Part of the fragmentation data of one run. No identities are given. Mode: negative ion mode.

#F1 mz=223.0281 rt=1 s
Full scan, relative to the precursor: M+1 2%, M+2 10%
62.0853|1 65.9837|1 74.9858|1 74.9892|4 92.9996|4 149.0088|3 206.9967|3 223.0280|100

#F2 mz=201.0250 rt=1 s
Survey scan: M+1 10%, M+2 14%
59.0124|100 157.0349|5 159.0140|6 201.0249|11

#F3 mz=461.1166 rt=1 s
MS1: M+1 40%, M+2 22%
58.0896|4 61.9813|4 82.8793|4 89.0414|94 94.0741|4 95.0269|4 281.0158|27 282.9956|6 339.0032|13 355.0359|12 371.0663|100 373.1282|6 425.7311|6 445.0831|6

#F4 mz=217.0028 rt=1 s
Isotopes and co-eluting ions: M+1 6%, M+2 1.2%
59.0124|100 174.9917|38 217.0025|16

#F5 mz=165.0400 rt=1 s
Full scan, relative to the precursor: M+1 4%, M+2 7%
74.9895|4 91.0208|5 93.0002|6 149.0085|100 165.0398|16

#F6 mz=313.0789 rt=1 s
74.9895|7 91.0207|100 92.9998|12 223.0285|6 240.0517|6

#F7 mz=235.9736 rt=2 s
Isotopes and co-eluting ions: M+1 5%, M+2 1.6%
53.0667|5 59.0124|100 66.0164|5 191.9825|6 197.0419|5

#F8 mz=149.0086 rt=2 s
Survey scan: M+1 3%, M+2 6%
65.0131|25 65.9970|20 67.0289|6 91.0287|13 93.0000|11 105.0448|11 131.0602|17 140.0217|7 149.0086|100

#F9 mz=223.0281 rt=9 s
74.9893|4 93.0000|4 109.0800|1 149.0087|3 206.9963|2 223.0280|100

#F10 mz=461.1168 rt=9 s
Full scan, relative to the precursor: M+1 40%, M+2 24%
87.9187|4 89.0414|89 259.3267|4 281.0161|28 282.9975|7 339.0037|15 355.0369|9 371.0663|100 420.8601|5 445.0877|7

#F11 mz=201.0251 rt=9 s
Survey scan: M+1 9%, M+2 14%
59.0124|100 157.0349|7 159.0139|6 201.0249|14

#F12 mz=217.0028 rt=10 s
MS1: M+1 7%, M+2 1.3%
52.0365|3 59.0124|100 76.8716|5 174.9914|33 184.8577|36 217.0024|14

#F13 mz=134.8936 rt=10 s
72.9917|1 75.0073|6 99.9244|4 134.8935|100

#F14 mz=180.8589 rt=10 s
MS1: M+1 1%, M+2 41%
59.0123|1 79.0289|1 93.8631|1 101.0229|1 108.9152|1 110.8945|1 123.0551|1 180.8584|100

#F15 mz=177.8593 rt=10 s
65.0131|1 100.8844|1 106.0403|2 119.0478|1 120.0553|6 145.8893|1 177.8591|100

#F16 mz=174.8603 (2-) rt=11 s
57.3875|2 59.0124|12 65.6593|2 66.5701|1 71.0124|16 85.0281|2 86.8700|2 87.0074|27 92.9266|21 103.7295|2 115.0025|41 116.9271|8 123.9857|2 174.8601|100

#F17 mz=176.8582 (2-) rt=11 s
56.5549|2 57.7689|1 58.2182|1 69.2294|2 75.0075|2 75.3050|1 86.1242|2 87.3130|2 94.9237|19 110.3715|2 176.8580|100

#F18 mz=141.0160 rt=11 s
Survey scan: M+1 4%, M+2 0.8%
59.0124|100

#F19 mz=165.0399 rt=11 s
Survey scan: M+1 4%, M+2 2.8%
57.0331|4 59.0124|10 71.0123|5 72.9915|8 75.0073|100 85.0280|4 87.0073|6 93.0000|5 99.0073|4 129.0181|11 147.0286|7 149.0085|72 165.0396|56

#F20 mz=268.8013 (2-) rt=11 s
92.9266|100 94.9237|68 150.8856|8 152.8826|10

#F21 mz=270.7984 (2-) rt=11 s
92.9266|49 94.9237|100 96.9207|17 152.8827|11 154.8798|5

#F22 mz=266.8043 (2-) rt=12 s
92.9266|100 150.8856|10

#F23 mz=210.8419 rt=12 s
92.9266|98 94.9237|100

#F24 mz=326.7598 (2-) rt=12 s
92.9266|100 94.9237|49 150.8855|13 152.8826|14 208.8442|4 210.8421|8

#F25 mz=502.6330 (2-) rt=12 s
92.9266|100 94.9236|44 96.9209|3 116.9713|13 150.8860|16 152.8827|24 154.8798|6 208.8449|9 210.8416|17 212.8394|5 266.8039|6 268.8005|25 270.7985|14

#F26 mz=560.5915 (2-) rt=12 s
92.9266|100 94.9236|37 116.9712|5 150.8856|20 152.8827|21 154.8798|4 208.8450|11 210.8423|21 232.8895|4 266.8039|13 268.8011|43 270.7980|18 326.7607|6 328.7578|4

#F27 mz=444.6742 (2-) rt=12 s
59.0124|5 92.9266|94 94.9237|75 96.9209|7 116.9712|100 141.0157|12 150.8854|16 152.8826|26 154.8796|7 208.8448|7 210.8416|16 212.8392|10 268.8014|24 270.7979|13

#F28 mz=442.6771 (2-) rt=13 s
92.9266|100 94.9238|28 150.8857|23 152.8830|12 208.8450|13 210.8422|11 266.8039|11 268.8007|15

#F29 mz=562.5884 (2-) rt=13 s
92.9267|79 94.9237|100 96.9207|6 116.9711|6 150.8859|9 152.8825|23 154.8799|8 208.8450|6 210.8417|13 212.8396|9 234.8860|6 266.8040|7 268.8010|29 270.7977|27

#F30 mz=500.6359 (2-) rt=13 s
92.9266|100 94.9236|28 129.8455|4 150.8856|29 152.8829|15 208.8444|14 210.8421|13 246.4136|4 266.8038|20 268.8014|20 360.0951|3 398.3238|3

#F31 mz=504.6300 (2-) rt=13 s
92.9266|61 94.9237|100 96.9208|11 116.9714|16 118.9680|18 150.8859|13 152.8829|23 154.8799|10 208.8449|5 210.8414|13 212.8385|9 258.9341|3 268.8013|17 270.7978|18

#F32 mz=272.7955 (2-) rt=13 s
92.9266|76 94.9237|100 96.9207|50 152.8829|6 154.8797|11

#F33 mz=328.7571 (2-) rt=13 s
59.0123|3 92.9266|77 94.9237|100 96.9208|12 130.0082|3 141.0157|7 150.8855|8 152.8829|19 154.8792|7 175.0177|3 210.8415|9 212.8388|6 258.2872|4

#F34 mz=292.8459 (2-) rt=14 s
92.9266|100 94.9237|94 150.8858|3 152.8826|9

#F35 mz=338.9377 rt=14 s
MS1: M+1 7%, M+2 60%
92.9266|100 116.9712|28

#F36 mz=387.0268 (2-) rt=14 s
59.0124|59 92.9267|8 94.9238|8 116.9715|4 141.0159|100 222.9364|6

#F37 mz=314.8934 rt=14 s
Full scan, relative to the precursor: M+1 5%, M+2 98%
92.9266|100 116.9710|4 150.8858|4

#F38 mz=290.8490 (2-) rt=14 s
92.9266|100 150.8856|7

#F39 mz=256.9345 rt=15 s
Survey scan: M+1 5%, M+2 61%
92.9266|100 116.9712|12

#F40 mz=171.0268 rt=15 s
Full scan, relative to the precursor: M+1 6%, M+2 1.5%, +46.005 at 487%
89.0230|100

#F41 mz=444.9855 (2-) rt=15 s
59.0124|5 92.9266|40 94.9237|32 96.9206|3 116.9712|100 141.0158|11 150.8859|6 152.8830|9 198.8922|5 198.9747|4 208.8451|4 210.8419|6 268.8001|9 270.7991|5

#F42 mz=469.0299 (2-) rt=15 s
59.0124|41 92.9266|16 94.9237|19 141.0158|100 152.8827|7 210.8424|7 212.8387|4 222.9372|12 268.8023|6 270.7992|4

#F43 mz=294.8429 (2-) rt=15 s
92.9266|26 94.9237|100 96.9207|28 152.8828|6 154.8795|5

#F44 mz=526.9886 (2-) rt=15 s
59.0124|5 67.8271|4 92.9266|27 94.9237|18 98.4981|4 116.9712|100 118.1716|4 141.0160|15 150.8864|5 152.8834|6 198.5782|4 198.8916|8 247.9978|4 268.8018|10

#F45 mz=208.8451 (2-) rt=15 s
92.9266|100

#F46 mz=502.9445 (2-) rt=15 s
92.9266|100 94.9237|36 116.9712|25 150.8857|14 152.8827|16 154.8797|3 208.8449|5 210.8421|12 212.8391|3 256.8492|3 268.8011|18 270.7984|9

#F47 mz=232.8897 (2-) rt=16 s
92.9266|100

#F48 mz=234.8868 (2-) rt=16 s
92.9266|55 94.9237|100

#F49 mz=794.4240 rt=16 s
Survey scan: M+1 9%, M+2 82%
92.9266|100 94.9237|66 150.8856|32 152.8822|22 208.8451|22 210.8423|36 266.8033|63 268.8005|89 270.7990|57 326.7577|19 429.6907|14 442.6792|18 444.6741|18 549.2197|14

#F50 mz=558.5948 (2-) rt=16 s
80.0352|4 92.9266|100 94.9236|33 108.6896|4 120.0052|4 132.8162|4 150.8853|25 152.8828|17 208.8449|23 210.8420|14 266.8037|34 268.8013|43 326.7570|6 482.2013|5

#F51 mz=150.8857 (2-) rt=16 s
92.9266|100 118.8983|3

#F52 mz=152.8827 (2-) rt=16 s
92.9266|51 94.9237|100

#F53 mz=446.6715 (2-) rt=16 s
92.9266|74 94.9237|97 96.9209|20 116.9711|24 118.9683|100 141.0161|14 150.8856|9 152.8826|20 154.8795|9 210.8417|9 212.8393|13 268.8008|7 270.7978|15 272.7959|6

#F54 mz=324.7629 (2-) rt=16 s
92.9266|100 94.9237|7 150.8856|21 208.8448|6

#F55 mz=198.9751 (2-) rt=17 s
59.0123|9 92.9268|4 116.9712|100

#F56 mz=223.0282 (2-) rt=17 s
59.0124|100 141.0158|31 223.0279|23

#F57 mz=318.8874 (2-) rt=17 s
92.9267|7 94.9236|100 96.9207|47 118.9681|5 154.8798|5

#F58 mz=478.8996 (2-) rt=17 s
92.9266|100 94.9236|4 116.9710|13 150.8860|6 198.8916|6 232.8897|8 256.8509|4

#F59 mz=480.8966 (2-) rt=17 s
92.1584|4 92.9266|71 93.3298|3 94.9237|100 116.9711|12 117.4736|3 118.9689|3 120.0688|3 152.8827|11 198.8910|4 234.8876|7 258.8474|6 378.4607|3 425.5687|4

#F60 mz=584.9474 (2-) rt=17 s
92.1528|3 92.9266|100 94.9238|12 116.9712|51 141.0158|3 174.9303|5 198.8920|12 198.9747|6 256.8502|9 256.9338|9 268.8011|7 270.7992|4 280.8961|6 338.8547|3

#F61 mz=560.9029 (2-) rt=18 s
92.9266|100 94.9237|10 116.9712|16 150.8853|11 174.9308|3 198.8918|7 210.8416|4 232.8899|8 256.8511|10 256.9331|3 266.8042|7 268.8008|13 270.7981|6 314.8099|4

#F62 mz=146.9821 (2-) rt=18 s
89.0230|100

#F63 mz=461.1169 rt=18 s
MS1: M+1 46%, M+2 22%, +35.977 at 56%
89.0413|69 92.9265|100 94.9237|18 116.9714|56 281.0167|18 282.9947|11 339.0040|12 342.3579|7 371.0660|83

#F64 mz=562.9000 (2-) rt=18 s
92.9266|58 94.9237|100 116.9714|18 118.9683|6 152.8826|12 176.9267|4 198.8910|4 200.8890|8 234.8873|14 256.8505|7 258.8492|10 268.8015|7 270.7986|6 316.8083|6

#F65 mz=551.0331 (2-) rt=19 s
59.0124|27 92.9265|7 94.9237|5 116.9712|7 141.0158|100 222.9366|16 223.0191|7 304.9394|9

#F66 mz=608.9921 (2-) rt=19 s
59.0124|6 92.1529|4 92.9266|13 94.9239|7 116.9712|100 141.0159|22 198.8920|20 198.9744|8 222.9356|7 280.8966|12 280.9795|6

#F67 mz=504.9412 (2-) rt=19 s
92.9266|15 94.9237|100 116.9712|20 118.9680|19 176.9281|5 198.8915|4 200.8889|9 258.8484|9 258.9303|4 270.7959|3

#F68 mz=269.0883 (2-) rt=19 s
59.0123|3 89.0230|28 92.9266|100 94.9237|69 150.8859|7 152.8825|10

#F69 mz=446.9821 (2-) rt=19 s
59.0124|11 92.9265|11 94.9238|13 116.9710|7 118.9682|100 141.0163|13 174.8983|3 200.8887|15 200.9449|5 234.8959|3 282.8919|4

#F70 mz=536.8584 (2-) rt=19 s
68.9305|4 79.8940|4 92.9266|100 94.9234|9 116.9716|8 126.9999|8 141.0146|4 150.8859|10 208.8448|16 256.8513|8 290.8495|5 349.1064|5 354.1669|4 521.1398|6

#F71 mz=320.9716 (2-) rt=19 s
59.0124|14 92.9267|7 96.9208|9 116.9712|100 141.0156|9

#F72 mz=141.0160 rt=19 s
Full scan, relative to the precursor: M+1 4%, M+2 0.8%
59.0124|100

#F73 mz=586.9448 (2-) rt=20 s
92.9268|27 94.9237|100 116.9713|29 118.9682|31 141.0161|6 176.9280|8 198.8922|7 200.8894|18 258.8484|25 258.9311|9 282.8926|14 340.8520|8 441.2520|6 548.8685|5

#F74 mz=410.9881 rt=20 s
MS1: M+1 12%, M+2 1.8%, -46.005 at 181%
59.0124|47 141.0159|88 149.9412|4 164.9770|5 182.9882|7 246.9811|100 263.3088|4 365.1343|5

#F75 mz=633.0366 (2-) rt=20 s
59.0124|23 116.9714|8 141.0158|100 222.9365|27 223.0194|14 246.9824|3 304.9399|21 305.0234|5

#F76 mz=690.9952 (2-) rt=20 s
92.1582|4 92.9267|12 116.9713|100 141.0159|19 198.8919|30 198.9746|9 222.9364|12 240.4791|4 280.8951|27 280.9783|15 304.9398|12 362.8988|8 386.9451|5 427.5362|4

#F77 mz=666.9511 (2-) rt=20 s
92.1592|6 92.9266|100 116.9712|67 127.8717|6 141.0163|6 174.9302|7 198.8918|23 198.9758|7 256.8518|26 256.9334|12 280.8963|14 338.8545|19 338.9388|8 558.9036|6

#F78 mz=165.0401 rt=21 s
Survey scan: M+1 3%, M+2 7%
74.9893|5 91.0207|4 93.0000|7 149.0085|100 165.0399|16

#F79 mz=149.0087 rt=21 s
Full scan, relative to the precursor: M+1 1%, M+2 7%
59.0124|3 65.0131|3 65.9970|3 71.0123|2 74.9894|5 89.0230|18 91.0288|2 92.9998|6 131.0603|2 149.0085|100

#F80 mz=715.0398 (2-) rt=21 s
59.0123|21 116.9712|12 141.0159|100 197.3385|4 222.9361|41 223.0199|15 246.9817|9 295.7401|4 304.9403|29 305.0234|11 328.9838|4 386.9434|11 416.1817|4 513.5758|3

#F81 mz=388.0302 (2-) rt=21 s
50.1556|3 59.0124|90 59.1864|4 60.0157|23 104.7327|5 110.4973|5 111.9893|5 114.7205|5 116.9709|11 117.2275|4 117.9746|5 141.0158|100 142.0192|73 384.9251|4

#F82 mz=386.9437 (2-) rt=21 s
59.0124|59 116.9712|7 141.0158|100 222.9363|8

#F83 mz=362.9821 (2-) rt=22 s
59.0124|7 92.9266|8 116.9712|100 141.0159|9 198.8916|8

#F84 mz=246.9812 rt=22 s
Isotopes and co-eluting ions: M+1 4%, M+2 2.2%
59.0124|100 83.0237|4 130.9745|3 138.1541|3 141.0158|48 165.0392|8 204.9713|5

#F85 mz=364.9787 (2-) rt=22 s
59.0124|11 94.9236|21 116.9711|7 118.9682|100 141.0159|10 200.8888|14 201.0250|12

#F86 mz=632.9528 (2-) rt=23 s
59.0124|20 116.9714|12 141.0158|100 222.9360|31 223.0199|10 246.9787|4 304.9396|30 305.0235|4

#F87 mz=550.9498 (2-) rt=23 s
59.0124|26 116.9712|12 141.0158|100 222.9364|23 223.0197|8 304.9402|11

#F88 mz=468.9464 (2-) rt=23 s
59.0124|41 116.9713|7 141.0158|100 222.9367|14 223.0194|4 304.9402|3

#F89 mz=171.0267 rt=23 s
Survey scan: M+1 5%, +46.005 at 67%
89.0230|100 95.0601|3

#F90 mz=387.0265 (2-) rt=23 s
59.0124|61 116.9712|8 141.0158|100 222.9366|9

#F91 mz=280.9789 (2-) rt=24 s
59.0124|7 92.9265|10 116.9712|100 198.8919|5

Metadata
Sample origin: Homo sapiens
Instrument: Thermo Scientific Q Exactive Orbitrap
Preparation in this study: 40 µL CSF extracted with cold MeOH:MeCN:H2O (5:3:2), shaken, centrifuged; supernatant analysed by UHPLC-MS on Q Exactive or Exploris 120, positive and negative modes, metabolomics, lipidomics and oxylipin panels.
Sample: material: cerebrospinal fluid; method: lipidomics negative mode; clinical group: secondary progressive multiple sclerosis; treatment: intracerebroventricular transplantation of allogeneic neural stem cells; time: run-in start (before transplantation)
Dataset: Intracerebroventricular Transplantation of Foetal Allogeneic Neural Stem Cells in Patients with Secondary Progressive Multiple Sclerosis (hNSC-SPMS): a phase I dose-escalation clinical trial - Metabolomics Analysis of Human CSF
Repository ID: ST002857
